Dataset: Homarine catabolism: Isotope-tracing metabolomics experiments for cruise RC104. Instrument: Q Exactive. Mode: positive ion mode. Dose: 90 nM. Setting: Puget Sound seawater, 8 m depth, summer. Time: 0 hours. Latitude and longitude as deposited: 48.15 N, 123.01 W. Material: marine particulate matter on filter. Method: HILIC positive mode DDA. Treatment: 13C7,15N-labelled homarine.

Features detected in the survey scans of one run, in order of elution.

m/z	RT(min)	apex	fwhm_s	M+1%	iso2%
519.8880	23.15	7.8e3	12	-	-
501.9132	23.17	3.4e4	61	-	-
412.9471	23.17	2.0e4	62	-	-
123.0150	23.17	1.7e4	37	-	-
228.0186	23.17	1.6e4	26	-	-
517.8907	23.17	1.5e4	53	-	-
215.1453	23.17	1.3e4	7	-	-
249.9804	23.17	1.1e4	38	-	-
88.0891	23.17	8.3e3	33	-	-
179.0538	23.17	8.3e3	9	-	-
204.9942	23.17	7.7e3	22	-	-
142.0643	23.17	7.1e3	20	-	-
171.9592	23.19	3.9e4	87	-	-
301.9516	23.19	1.6e4	57	-	-
123.0655	23.19	1.5e4	23	-	-
230.0843	23.19	1.5e4	25	-	-
315.9985	23.19	1.5e4	63	-	-
368.9574	23.19	1.4e4	80	-	-
500.9475	23.19	1.3e4	22	-	-
122.9130	23.19	9.6e3	34	-	-
271.0077	23.22	4.7e4	71	-	-
496.9169	23.22	2.5e4	51	-	-
647.8831	23.22	2.3e4	46	-	-
312.0158	23.22	2.2e4	9	-	-
152.0360	23.22	1.4e4	78	-	-
305.9614	23.22	1.2e4	33	-	-
223.0208	23.22	1.2e4	9	-	-
274.9974	23.22	1.0e4	20	-	-
316.9951	23.22	9.6e3	15	-	-
98.9950	23.24	3.9e4	126	-	-
123.3941	23.24	2.7e4	29	-	-
398.9671	23.24	2.7e4	91	-	-
93.0218	23.24	2.4e4	123	-	-
330.9749	23.24	1.4e4	20	-	-
159.9746	23.24	1.3e4	14	-	-
354.9773	23.24	1.3e4	63	-	-
234.1150	23.24	9.1e3	12	-	-
665.8592	23.24	7.5e3	19	-	-
122.6881	23.26	2.9e4	14	29	-
259.0204	23.26	2.2e4	42	-	-
